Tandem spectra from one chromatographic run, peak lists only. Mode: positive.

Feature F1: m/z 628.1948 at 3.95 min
(207.033 5.6)
(223.064 24.0)
(241.073 5.0)
(266.998 21.0)
(281.050 16.9)
(297.078 11.1)
(341.019 16.8)
(355.071 85.3)
(371.101 100.0)
(429.086 19.2)
(445.120 26.7)
(593.162 8.6)
(611.176 7.1)
(628.195 81.3)

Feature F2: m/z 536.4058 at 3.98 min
(88.112 21.9)
(146.150 25.1)
(147.061 20.2)
(281.052 67.7)
(369.222 13.3)
(415.036 26.3)
(419.241 11.3)
(429.091 11.5)
(441.132 14.6)
(476.317 18.1)
(503.100 14.5)
(519.158 18.9)
(519.441 9.5)
(536.401 100.0)

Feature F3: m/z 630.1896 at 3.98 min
(177.113 21.8)
(184.073 18.0)
(240.135 43.4)
(355.064 42.5)
(356.075 31.6)
(357.068 100.0)
(371.102 37.5)
(371.118 22.5)
(372.108 37.5)
(373.107 54.9)
(413.256 19.0)
(595.158 39.9)
(595.423 28.5)
(630.190 90.8)

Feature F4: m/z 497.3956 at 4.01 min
(59.062 69.0)
(59.069 18.9)
(89.063 15.5)
(163.078 10.5)
(177.061 5.5)
(184.071 48.9)
(284.182 27.7)
(308.227 7.2)
(377.072 23.9)
(377.195 23.9)
(415.272 82.5)
(437.336 100.0)
(437.358 12.9)
(480.395 72.0)

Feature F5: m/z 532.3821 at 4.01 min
(97.100 4.0)
(129.049 5.4)
(165.090 4.3)
(177.163 6.7)
(277.225 7.9)
(313.277 10.2)
(325.315 19.8)
(333.303 4.9)
(353.311 14.6)
(370.332 9.1)
(497.364 10.5)
(515.349 32.8)
(515.385 6.9)
(532.388 100.0)

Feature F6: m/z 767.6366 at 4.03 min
(117.090 4.5)
(175.132 8.4)
(233.174 6.3)
(291.217 4.5)
(483.353 100.0)
(750.610 39.3)
(767.638 60.9)

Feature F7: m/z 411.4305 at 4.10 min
(88.113 52.9)
(149.023 9.8)
(150.025 12.1)
(151.029 27.5)
(152.032 8.7)
(168.038 6.7)
(310.178 9.8)
(324.205 9.3)
(324.327 12.1)
(351.085 5.9)
(351.257 100.0)
(394.270 5.5)
(394.298 29.7)
(411.428 41.2)

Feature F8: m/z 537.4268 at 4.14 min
(59.062 17.1)
(146.156 0.7)
(282.050 0.8)
(417.295 0.9)
(433.267 0.7)
(433.307 1.9)
(477.206 0.7)
(477.290 1.1)
(479.368 1.2)
(520.150 0.6)
(537.427 100.0)

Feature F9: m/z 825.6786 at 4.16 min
(117.091 3.5)
(175.133 7.6)
(233.175 5.7)
(291.219 3.9)
(541.396 100.0)
(808.654 35.5)
(825.681 78.3)

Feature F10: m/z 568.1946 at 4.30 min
(223.064 17.6)
(237.079 37.8)
(267.000 20.1)
(281.051 78.3)
(297.081 9.7)
(326.970 10.9)
(341.014 12.8)
(355.070 85.7)
(371.104 94.7)
(415.036 16.8)
(445.117 11.8)
(503.112 29.2)
(519.138 79.8)
(568.190 100.0)

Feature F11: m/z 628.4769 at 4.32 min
(104.106 9.8)
(119.084 11.3)
(133.065 8.7)
(133.085 5.2)
(146.981 5.3)
(177.090 88.7)
(355.203 8.9)
(413.261 5.2)
(415.235 23.1)
(546.349 8.8)
(569.361 100.0)
(587.413 9.6)
(587.444 6.2)
(611.437 64.2)

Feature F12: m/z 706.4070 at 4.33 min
(88.112 13.5)
(88.125 2.5)
(184.070 4.7)
(184.079 2.4)
(316.193 10.1)
(413.265 12.8)
(577.315 2.5)
(644.327 4.6)
(644.388 3.9)
(646.179 2.6)
(646.204 13.1)
(646.296 9.8)
(646.405 2.6)
(706.397 100.0)

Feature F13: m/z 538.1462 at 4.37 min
(190.999 3.6)
(207.031 49.7)
(223.063 100.0)
(281.051 90.2)
(297.083 13.0)
(299.060 16.5)
(341.021 3.0)
(415.039 6.1)
(503.115 7.9)
(521.120 45.8)
(538.145 43.2)

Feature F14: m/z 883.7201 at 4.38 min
(117.090 3.2)
(175.132 7.3)
(233.173 6.0)
(291.217 4.4)
(349.259 3.2)
(599.438 100.0)
(866.692 35.5)
(883.723 88.6)

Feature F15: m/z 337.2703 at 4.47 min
(84.081 10.5)
(84.089 23.5)
(157.039 50.0)
(194.093 23.8)
(196.110 31.9)
(216.941 16.8)
(236.143 17.5)
(250.164 18.0)
(252.171 27.2)
(254.145 100.0)
(277.068 19.0)
(279.100 9.5)
(295.215 29.4)
(319.172 20.4)

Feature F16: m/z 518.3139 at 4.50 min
(180.979 13.8)
(360.323 70.9)
(435.255 2.2)
(458.291 11.8)
(459.248 3.3)
(518.314 100.0)

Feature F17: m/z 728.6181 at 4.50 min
(113.133 4.1)
(149.024 40.7)
(167.035 11.7)
(261.150 6.1)
(279.160 12.2)
(391.286 100.0)
(728.626 6.4)

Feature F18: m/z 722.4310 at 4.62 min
(100.114 1.1)
(102.129 33.6)
(621.310 15.4)
(722.429 100.0)

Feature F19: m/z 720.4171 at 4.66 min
(83.087 0.7)
(100.113 10.3)
(565.251 0.7)
(621.310 10.6)
(718.123 0.8)
(720.413 100.0)

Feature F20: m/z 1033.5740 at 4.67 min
(413.266 46.9)
(643.293 87.8)
(1033.572 100.0)

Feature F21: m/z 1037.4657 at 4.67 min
(399.250 6.5)
(417.158 14.8)
(417.342 4.1)
(417.391 5.0)
(509.184 8.5)
(565.251 18.6)
(621.308 100.0)
(643.294 6.5)
(646.301 3.4)
(1037.461 63.6)

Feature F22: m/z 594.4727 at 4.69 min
(104.108 5.9)
(184.073 30.4)
(397.383 100.0)
(576.437 16.5)

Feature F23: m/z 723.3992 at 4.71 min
(102.129 85.1)
(103.132 17.2)
(509.184 3.2)
(510.190 4.8)
(566.249 4.4)
(621.310 19.8)
(622.313 100.0)

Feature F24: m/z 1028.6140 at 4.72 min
(509.185 4.9)
(565.248 8.6)
(621.310 100.0)
(638.336 35.0)
(1028.611 13.0)

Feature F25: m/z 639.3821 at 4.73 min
(223.052 5.5)
(272.209 6.3)
(279.115 6.5)
(280.118 5.6)
(335.178 7.7)
(336.181 9.6)
(453.123 7.5)
(454.127 10.1)
(509.185 16.8)
(510.188 26.0)
(565.248 9.5)
(566.250 35.5)
(621.310 5.8)
(622.312 100.0)

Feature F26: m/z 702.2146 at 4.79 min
(184.074 4.4)
(223.062 10.0)
(266.998 9.6)
(281.051 12.2)
(297.083 7.8)
(341.017 19.7)
(355.070 43.6)
(371.101 43.6)
(429.089 32.2)
(445.120 30.5)
(643.292 14.1)
(644.296 55.0)
(667.180 10.7)
(702.214 100.0)

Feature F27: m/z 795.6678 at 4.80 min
(117.091 4.2)
(175.134 7.8)
(233.175 6.3)
(483.352 100.0)
(778.638 33.9)
(795.664 73.2)

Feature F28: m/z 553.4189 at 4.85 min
(59.063 32.7)
(88.113 1.4)
(413.260 1.6)
(493.204 1.1)
(493.248 2.5)
(500.461 1.2)
(518.472 1.9)
(536.484 1.4)
(553.421 100.0)

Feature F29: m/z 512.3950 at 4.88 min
(89.062 13.2)
(177.112 14.8)
(327.202 64.7)
(335.333 13.1)
(375.323 45.1)
(389.343 18.9)
(391.356 23.3)
(407.351 51.0)
(417.334 21.8)
(419.356 21.9)
(421.378 15.9)
(435.349 100.0)
(449.361 25.8)
(495.377 62.3)

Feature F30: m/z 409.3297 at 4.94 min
(57.072 5.6)
(71.087 5.7)
(149.023 100.0)
(150.025 46.7)
(151.075 6.3)
(165.091 7.4)
(167.033 13.0)
(168.037 8.5)
(177.093 7.1)
(265.179 5.1)
(279.154 4.7)
(280.160 7.3)
(392.288 90.6)
(409.332 63.6)

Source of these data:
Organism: Rattus norvegicus
Study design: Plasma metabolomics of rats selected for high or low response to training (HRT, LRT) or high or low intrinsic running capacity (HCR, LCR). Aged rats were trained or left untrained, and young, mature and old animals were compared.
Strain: high responder to training (HRT)
Time: 106 week of age
Method: RP LC-QTOF
Sex: Female
Material: plasma
Treatment: 8 weeks exercise training
Title: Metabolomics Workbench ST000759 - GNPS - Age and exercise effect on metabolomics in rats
